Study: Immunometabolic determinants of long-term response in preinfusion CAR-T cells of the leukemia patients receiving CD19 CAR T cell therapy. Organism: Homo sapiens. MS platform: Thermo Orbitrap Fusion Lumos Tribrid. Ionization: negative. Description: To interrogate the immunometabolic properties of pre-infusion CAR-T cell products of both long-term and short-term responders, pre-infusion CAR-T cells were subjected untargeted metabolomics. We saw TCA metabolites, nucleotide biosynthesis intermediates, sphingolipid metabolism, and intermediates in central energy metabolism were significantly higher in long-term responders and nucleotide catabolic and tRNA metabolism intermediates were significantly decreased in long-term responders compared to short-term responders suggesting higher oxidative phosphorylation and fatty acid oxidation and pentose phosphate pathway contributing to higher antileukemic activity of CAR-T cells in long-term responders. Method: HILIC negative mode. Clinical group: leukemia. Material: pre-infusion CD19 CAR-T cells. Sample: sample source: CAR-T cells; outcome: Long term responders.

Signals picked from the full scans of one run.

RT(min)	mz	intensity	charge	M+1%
0.97	290.9972	5.4e4	-	-
0.97	71.9997	3.0e4	-	-
0.98	253.2173	2.5e5	-	-
0.98	288.0764	2.2e5	2	28
0.98	126.0197	1.2e5	-	-
0.98	251.0955	1.2e5	-	-
0.98	403.2702	5.5e4	-	-
0.99	291.1998	2.0e5	-	-
0.99	227.2014	1.6e5	-	-
0.99	653.3026	1.5e5	-	-
0.99	251.2015	1.4e5	-	-
0.99	413.1969	1.1e5	-	-
0.99	118.0300	7.0e4	-	-
0.99	149.0096	7.0e4	-	-
0.99	275.1682	6.6e4	-	-
0.99	168.0301	5.1e4	-	-
1.00	118.9269	2.7e5	-	-
1.00	195.0450	2.7e5	-	-
1.00	213.9636	2.0e5	-	-
1.00	429.1948	1.9e5	-	-
1.00	174.9340	1.5e5	-	-
1.00	225.0618	9.9e4	-	-
1.00	158.9468	6.0e4	-	-
1.01	421.1553	2.6e5	-	-
1.01	433.3171	2.3e5	1	27
1.01	290.9688	1.9e5	-	-
1.01	144.9599	1.8e5	-	-
1.01	202.0455	1.4e5	-	-
1.01	151.0401	1.1e5	-	-
1.01	196.0254	1.1e5	-	-
1.01	295.2278	1.1e5	-	-
1.01	166.0146	9.5e4	-	-
1.01	319.2291	8.9e4	-	-
1.01	195.1390	7.0e4	-	-
1.02	220.1469	2.9e5	-	-
1.02	243.1601	2.7e5	-	-
1.02	213.1494	2.5e5	-	-
1.02	202.1056	1.8e5	-	-
1.02	355.1681	1.7e5	1	39
1.02	185.1184	1.7e5	-	-
1.02	313.2387	1.7e5	-	-
1.02	241.0389	1.4e5	-	-
1.02	211.1339	1.4e5	-	-
1.02	235.1212	1.3e5	-	-
1.02	199.1348	1.3e5	-	-
1.02	224.0281	1.3e5	-	-
1.02	225.0252	1.3e5	-	-
1.02	390.2687	1.1e5	-	-
1.02	241.1806	1.1e5	-	-
1.02	183.1026	1.1e5	-	-
1.02	169.0870	1.1e5	-	-
1.02	283.1915	1.1e5	-	-
1.02	385.1784	1.1e5	-	-
1.02	311.2229	1.0e5	-	-
1.02	257.1756	1.0e5	-	-
1.02	271.1916	9.9e4	-	-
1.02	225.1130	9.8e4	-	-
1.02	255.1967	9.6e4	-	-
1.02	187.0979	8.8e4	-	-
1.02	215.1651	8.0e4	-	-
1.02	315.2544	7.7e4	-	-
1.02	227.1649	7.4e4	-	-
1.02	202.0306	7.1e4	-	-
1.02	227.0921	7.0e4	-	-
1.02	195.1031	6.9e4	-	-
1.02	239.0933	6.9e4	-	-
1.02	341.2697	6.8e4	-	-
1.02	327.2538	6.5e4	-	-
1.02	269.1758	5.8e4	-	-
1.02	325.2020	5.8e4	-	-
1.02	255.1597	5.8e4	-	-
1.02	254.1764	5.5e4	-	-
1.02	153.0557	5.2e4	-	-
1.02	139.0766	5.0e4	-	-
1.02	199.1711	4.4e4	-	-
1.02	411.2397	4.2e4	-	-
1.02	165.0556	3.9e4	-	-
1.02	177.0559	3.8e4	-	-
1.02	182.0458	3.6e4	-	-
1.02	71.0138	3.1e4	-	-
1.02	183.0413	3.0e4	-	-
1.03	309.1708	2.9e5	-	-
1.03	202.4759	2.8e5	-	-
1.03	143.0714	2.7e5	-	-
1.03	201.9587	2.3e5	-	-
1.03	157.0870	2.3e5	-	-
1.03	234.9759	1.9e5	-	-
1.03	285.2071	1.9e5	-	-
1.03	491.3592	1.8e5	-	-
1.03	229.1443	1.7e5	-	-
1.03	201.3520	1.7e5	-	-
1.03	388.2530	1.7e5	-	-
1.03	241.1080	1.7e5	-	-
1.03	267.0905	1.6e5	-	-
1.03	291.9888	1.4e5	-	-
1.03	99.0452	1.4e5	-	-
1.03	773.5349	1.3e5	1	53
1.03	214.1445	1.3e5	-	-
1.03	215.0922	1.3e5	-	-
1.03	155.0714	1.2e5	-	-
